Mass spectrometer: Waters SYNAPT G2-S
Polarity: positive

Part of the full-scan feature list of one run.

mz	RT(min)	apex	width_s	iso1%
246.124	0.31	7.7e2	49	-
176.129	0.31	4.0e2	29	-
312.361	0.39	6.3e2	46	-
311.268	0.45	4.4e2	41	-
796.737	0.53	8.2e2	53	-
461.195	0.53	6.2e2	53	-
283.172	0.59	1.1e3	49	-
417.033	0.59	6.8e2	53	-
278.106	0.59	5.2e2	29	-
149.097	0.59	4.8e2	29	-
224.060	0.59	4.5e2	37	-
335.165	0.59	4.3e2	25	-
283.262	0.59	3.7e2	29	-
347.311	0.65	6.6e2	34	-
817.670	0.65	5.7e2	41	-
268.976	0.65	4.6e2	29	-
198.185	0.65	3.9e2	29	-
324.322	0.65	3.7e2	29	-
796.727	0.73	8.8e2	37	-
325.039	0.73	5.8e2	32	-
523.301	0.73	5.4e2	29	-
143.019	0.73	5.3e2	37	-
319.283	0.73	4.8e2	34	-
763.172	0.73	4.8e2	29	-
233.161	0.79	6.7e2	32	-
849.763	0.79	6.2e2	49	-
253.142	0.79	5.4e2	49	-
631.111	0.79	4.9e2	37	-
167.033	0.79	3.6e2	37	-
805.412	0.79	3.5e2	32	-
377.324	0.79	3.4e2	37	-
371.064	0.87	6.5e2	29	-
845.694	0.87	6.1e2	44	-
148.097	0.93	6.0e2	22	-
615.178	0.93	4.0e2	25	-
835.752	0.93	3.8e2	25	-
242.283	1.01	9.8e2	29	-
349.181	1.01	6.4e2	29	-
834.749	1.01	4.2e2	29	-
693.178	1.07	6.7e2	20	-
412.252	2.05	9.3e2	41	-
249.144	2.11	9.9e2	63	-
726.019	2.11	6.9e2	29	-
848.758	2.19	8.1e2	21	-
291.140	2.19	7.3e2	37	-
600.384	2.19	5.4e2	29	-
807.569	2.25	9.5e2	22	-
789.442	2.25	8.3e2	37	-
780.510	2.25	8.3e2	21	-
430.086	2.25	5.2e2	33	-
163.075	2.33	1.0e3	328	-
703.504	2.33	9.9e2	25	-
555.853	2.33	9.0e2	34	-
430.263	2.33	8.6e2	50	-
309.188	2.33	8.3e2	37	-
477.763	2.33	8.1e2	29	-
783.563	2.33	8.0e2	25	-
456.278	2.33	7.8e2	38	-
406.246	2.33	7.8e2	34	-
400.175	2.33	6.5e2	37	-
577.864	2.33	6.1e2	49	-
502.812	2.33	5.9e2	25	-
455.751	2.39	1.0e3	29	-
417.033	2.39	8.9e2	112	-
565.811	2.39	8.4e2	46	-
836.077	2.39	8.1e2	25	-
408.170	2.39	8.0e2	34	-
532.255	2.39	7.9e2	33	-
480.798	2.39	7.9e2	42	-
236.149	2.39	7.8e2	29	-
489.811	2.39	7.5e2	46	-
342.210	2.39	6.6e2	51	-
783.138	2.39	5.8e2	34	-
665.417	2.47	8.5e2	73	-
283.047	2.47	8.5e2	53	-
388.392	2.47	8.4e2	73	-
219.122	2.47	8.3e2	29	-
212.164	2.47	7.8e2	223	-
365.134	2.47	7.5e2	172	-
527.244	2.47	6.6e2	34	-
230.152	2.47	5.6e2	37	-
729.221	2.47	4.9e2	49	-
423.192	2.53	6.7e2	37	-
158.012	2.53	6.0e2	172	-
441.294	2.53	5.8e2	213	-
807.425	2.53	5.6e2	29	-
510.243	2.59	9.4e2	25	-
519.319	2.59	6.0e2	25	-
343.013	2.59	5.5e2	75	-
105.034	2.67	8.1e2	112	-
701.409	2.67	7.9e2	70	-
609.841	2.67	6.7e2	29	-
838.775	2.67	6.6e2	159	-
355.284	2.67	5.1e2	62	-
289.140	2.73	1.0e3	164	-
102.092	2.73	7.4e2	95	-
210.157	2.73	6.1e2	58	-
337.104	2.73	5.9e2	46	-
400.984	2.73	5.8e2	132	-
237.232	2.81	9.6e2	144	-
444.202	2.81	8.6e2	37	-
838.229	2.81	7.8e2	180	-
125.026	2.81	5.8e2	37	-
129.103	2.81	5.0e2	22	-
848.763	2.87	6.1e2	115	-
753.231	2.87	5.9e2	20	-
806.559	2.87	5.6e2	20	-
105.954	2.87	5.3e2	49	-
181.133	2.95	6.9e2	144	-
209.914	2.95	5.8e2	53	-
126.022	2.95	5.6e2	24	-
280.190	2.95	5.2e2	20	-
162.009	2.95	5.1e2	41	-
246.124	3.01	8.2e2	201	-
664.464	3.01	6.9e2	24	-
311.267	3.01	6.2e2	86	-
149.082	3.01	5.8e2	167	-
831.678	3.01	5.6e2	29	-
805.241	3.01	4.9e2	29	-
653.417	3.07	8.8e2	42	-
849.764	3.07	8.4e2	70	-
423.239	3.07	7.9e2	144	-
473.262	3.07	6.5e2	49	-
222.169	3.07	6.1e2	110	-
409.268	3.07	5.0e2	34	-
697.438	3.15	1.0e3	29	-
711.204	3.15	7.3e2	63	-
837.761	3.15	7.0e2	87	-
182.173	3.15	6.0e2	98	-
211.179	3.15	4.5e2	20	-
817.666	3.15	4.4e2	25	-
175.133	3.21	9.9e2	78	-
327.380	3.21	7.1e2	230	-
578.367	3.21	5.9e2	29	-
233.162	3.21	5.1e2	29	-
219.174	3.21	5.1e2	41	-
193.170	3.21	4.7e2	29	-
223.063	3.21	4.7e2	103	-
348.157	3.21	4.0e2	29	-
783.144	3.29	9.9e2	172	-
342.016	3.29	9.5e2	173	-
389.248	3.29	6.7e2	34	-
554.290	3.29	5.6e2	107	-
315.175	3.29	5.6e2	46	-
207.185	3.29	4.9e2	29	-
225.195	3.35	8.6e2	49	-
499.149	3.35	7.3e2	118	-
461.194	3.35	6.2e2	78	-
820.730	3.35	6.1e2	91	-
764.208	3.43	7.7e2	176	-
782.717	3.43	6.6e2	139	-
226.146	3.43	6.5e2	71	-
631.111	3.43	6.1e2	57	-
129.103	3.43	5.7e2	57	-
607.387	3.43	5.5e2	71	-
346.313	3.49	8.0e2	49	-
280.096	3.49	6.4e2	86	-
373.061	3.49	6.3e2	57	-
215.125	3.49	5.2e2	74	-
694.182	3.49	4.4e2	20	-
224.164	3.49	4.3e2	29	-
357.011	3.55	9.5e2	177	-
824.765	3.55	9.0e2	53	-
685.430	3.55	5.1e2	54	-
185.117	3.63	7.0e2	99	-
284.025	3.63	6.6e2	69	-
849.433	3.63	6.4e2	54	-
281.185	3.63	6.1e2	44	-
483.215	3.63	5.6e2	123	-
275.162	3.63	4.8e2	29	-
161.096	3.63	4.5e2	36	-
315.177	3.69	7.7e2	44	-
319.282	3.69	7.2e2	61	-
209.011	3.69	6.4e2	66	-
440.267	3.69	5.3e2	25	-
193.133	3.69	4.8e2	32	-
178.122	3.69	4.8e2	49	-
124.113	3.69	3.5e2	42	-
693.175	3.77	8.9e2	213	-
477.294	3.77	7.8e2	65	-
191.057	3.77	7.4e2	29	-
794.714	3.77	7.2e2	99	-
152.107	3.77	6.4e2	181	-
359.238	3.77	6.2e2	160	-
729.223	3.77	5.2e2	32	-
247.126	3.77	5.1e2	74	-
843.679	3.77	4.8e2	29	-
838.193	3.77	4.0e2	29	-
297.045	3.83	1.1e3	173	-
158.153	3.83	1.0e3	15	-
343.991	3.83	1.0e3	180	-
286.309	3.83	8.4e2	45	-
228.101	3.83	7.0e2	167	-
253.145	3.83	5.5e2	66	-
312.155	3.83	5.5e2	66	-
816.640	3.83	5.4e2	29	-
162.091	3.83	4.8e2	45	-
431.081	3.83	4.1e2	37	-
788.605	3.83	3.9e2	86	-
810.746	3.91	7.1e2	127	-
380.293	3.91	6.9e2	156	-
234.184	3.91	6.8e2	144	-
313.320	3.91	6.4e2	61	-
794.716	3.91	6.1e2	172	-
838.221	3.91	6.0e2	29	-
174.127	3.91	5.0e2	54	-
483.174	3.91	4.0e2	29	-
417.032	3.97	8.7e2	180	-
430.087	3.97	7.6e2	180	-
105.954	3.97	6.3e2	49	-
615.176	3.97	5.4e2	54	-
786.589	3.97	5.4e2	20	-
279.158	3.97	4.9e2	91	-
351.152	3.97	4.9e2	57	-
329.195	3.97	4.6e2	37	-
153.139	4.03	9.5e2	140	-
176.107	4.03	6.9e2	250	-
831.675	4.03	6.3e2	20	-
797.733	4.03	6.0e2	37	-
193.144	4.03	5.8e2	184	-
835.745	4.03	5.5e2	69	-
391.340	4.03	5.0e2	34	-
237.079	4.03	4.8e2	36	-
227.200	4.03	4.3e2	42	-
701.400	4.11	8.2e2	106	-
230.151	4.11	6.5e2	83	-
103.076	4.11	6.2e2	155	-
311.202	4.11	6.0e2	29	-
834.746	4.11	5.2e2	150	-
804.224	4.11	5.1e2	20	-
570.455	4.11	4.0e2	29	-
236.200	4.11	3.7e2	29	-
207.032	4.17	8.7e2	275	-
347.311	4.17	7.3e2	148	-
271.151	4.17	6.8e2	209	-
341.351	4.17	6.3e2	192	-
264.195	4.17	4.6e2	41	-
291.993	4.17	4.3e2	49	-
523.468	4.17	4.3e2	25	-
250.191	4.17	4.2e2	25	-
242.283	4.25	1.0e3	181	-
372.063	4.25	9.1e2	151	-
326.964	4.25	8.2e2	226	-
723.508	4.25	7.9e2	102	-
311.204	4.25	7.3e2	57	-
166.159	4.25	7.2e2	164	-
810.753	4.25	6.9e2	69	-
324.985	4.25	6.8e2	159	-
322.133	4.25	6.6e2	54	-
233.163	4.25	6.6e2	53	-
119.087	4.25	6.3e2	45	-
825.765	4.25	5.4e2	94	-
236.164	4.25	5.4e2	44	-
335.168	4.25	5.3e2	41	-
784.139	4.25	5.2e2	90	-
454.211	4.25	4.6e2	34	-
170.096	4.25	3.5e2	41	-
325.211	4.31	5.8e2	103	-
371.324	4.31	5.8e2	152	-
709.445	4.31	5.3e2	32	-
154.123	4.31	3.8e2	22	-
487.503	4.39	1.0e3	54	-
459.280	4.39	6.8e2	86	-
319.135	4.39	5.4e2	79	-
817.662	4.39	5.2e2	62	-
665.421	4.39	4.1e2	45	-
335.108	4.39	4.0e2	20	-
165.991	4.39	4.0e2	24	-
223.216	4.45	7.1e2	233	-
786.598	4.45	6.4e2	78	-
415.249	4.45	6.0e2	29	-
787.599	4.45	5.9e2	111	-
551.499	4.45	5.7e2	78	-
284.024	4.45	5.5e2	103	-
290.175	4.45	5.4e2	49	-
373.217	4.45	4.3e2	74	-
502.370	4.45	4.0e2	24	-
388.391	4.51	8.7e2	118	-
328.208	4.51	7.4e2	86	-
376.351	4.51	7.0e2	29	-
343.014	4.51	6.2e2	69	-
519.135	4.51	6.2e2	62	-
367.153	4.51	5.3e2	29	-
401.209	4.51	5.1e2	25	-
348.157	4.51	3.9e2	33	-
100.958	4.51	3.6e2	49	-
685.439	4.51	3.5e2	32	-
391.283	4.59	7.0e2	115	-
761.391	4.59	6.9e2	78	-
631.109	4.59	5.6e2	57	-
729.219	4.59	5.0e2	44	-
489.051	4.59	5.0e2	45	-
215.126	4.59	4.5e2	107	-
159.117	4.59	4.3e2	57	-
341.266	4.59	4.0e2	69	-
137.096	4.59	3.8e2	41	-
431.085	4.59	3.6e2	29	-
689.190	4.65	8.4e2	33	-
353.206	4.65	6.7e2	89	-
237.158	4.65	6.5e2	33	-
315.251	4.65	5.9e2	106	-
153.090	4.65	5.3e2	101	-
665.457	4.65	4.5e2	64	-
845.685	4.65	3.3e2	69	-
289.138	4.73	9.1e2	118	-
711.203	4.73	7.8e2	49	-
151.097	4.73	7.7e2	246	-
409.270	4.73	7.3e2	81	-
296.293	4.73	5.4e2	98	-
389.250	4.73	5.0e2	49	-
250.178	4.73	4.7e2	29	-
181.159	4.79	9.3e2	42	-
439.191	4.79	8.8e2	73	-
822.739	4.79	7.5e2	122	-
319.282	4.79	7.4e2	41	-
424.360	4.79	6.0e2	132	-
312.361	4.79	5.9e2	118	-
193.170	4.79	4.8e2	140	-
763.173	4.79	4.6e2	17	-
324.324	4.79	4.5e2	20	-
708.123	4.87	7.9e2	140	-
824.753	4.87	6.2e2	69	-
836.759	4.87	5.9e2	106	-
175.146	4.87	5.6e2	32	-
680.475	4.87	5.6e2	66	-
808.731	4.87	5.1e2	29	-
600.465	4.87	4.5e2	54	-
461.194	4.93	6.5e2	118	-
129.102	4.93	5.9e2	86	-
291.139	4.93	5.4e2	42	-
228.232	4.93	5.4e2	99	-
162.900	4.93	4.5e2	36	-
783.136	4.99	9.8e2	54	-
410.184	4.99	6.2e2	147	-
608.386	4.99	5.8e2	33	-
362.367	4.99	5.8e2	91	-
509.357	4.99	5.6e2	69	-
261.195	4.99	5.5e2	139	-
843.674	4.99	5.2e2	40	-
805.233	4.99	5.1e2	44	-
337.233	4.99	4.9e2	111	-
379.135	5.07	8.2e2	37	-
708.133	5.07	7.7e2	57	-
178.873	5.07	7.4e2	209	-
222.171	5.07	6.3e2	33	-
810.742	5.07	6.3e2	57	-
252.169	5.07	5.6e2	37	-
283.262	5.07	4.2e2	66	-
182.173	5.12	6.7e2	64	-
811.750	5.12	6.0e2	78	-
254.140	5.12	4.9e2	20	-
357.237	5.12	4.8e2	45	-
391.340	5.12	4.5e2	44	-
469.388	5.12	4.5e2	29	-
185.117	5.21	7.7e2	131	-
723.504	5.21	7.2e2	62	-
289.141	5.21	7.2e2	45	-
239.175	5.21	4.5e2	40	-
729.223	5.21	4.2e2	54	-
308.232	5.21	4.2e2	24	-
315.177	5.26	5.9e2	86	-
177.127	5.26	5.5e2	33	-
184.170	5.26	4.2e2	45	-
764.218	5.26	3.9e2	40	-
805.419	5.26	3.6e2	49	-
210.157	5.34	7.5e2	151	-
407.333	5.34	6.5e2	172	-
277.188	5.34	5.2e2	57	-
247.125	5.34	5.0e2	29	-
237.159	5.40	6.3e2	45	-
522.593	5.40	5.9e2	57	-
848.761	5.40	5.7e2	101	-
374.340	5.40	5.2e2	189	-
162.091	5.40	5.1e2	32	-
607.385	5.40	4.6e2	66	-
223.063	5.40	4.5e2	32	-
248.163	5.40	3.3e2	40	-
253.143	5.46	7.2e2	130	-
401.263	5.46	5.7e2	81	-
835.748	5.46	5.3e2	29	-
280.094	5.46	4.9e2	40	-
233.162	5.46	4.8e2	52	-
252.171	5.46	4.7e2	17	-
485.298	5.46	3.8e2	54	-
231.120	5.46	3.4e2	20	-
361.331	5.54	1.0e3	45	35
728.225	5.54	8.0e2	54	-
231.250	5.54	6.7e2	241	-
577.368	5.54	6.3e2	40	-
527.239	5.54	4.3e2	40	-
352.102	5.54	4.1e2	37	-
381.108	5.60	8.2e2	216	-
533.341	5.60	6.5e2	200	-
423.217	5.60	5.0e2	54	-
680.478	5.60	4.9e2	45	-
198.185	5.60	4.7e2	32	-
207.185	5.60	4.7e2	44	-
808.727	5.60	4.5e2	17	-
209.011	5.60	4.3e2	69	-
224.176	5.60	3.8e2	25	-
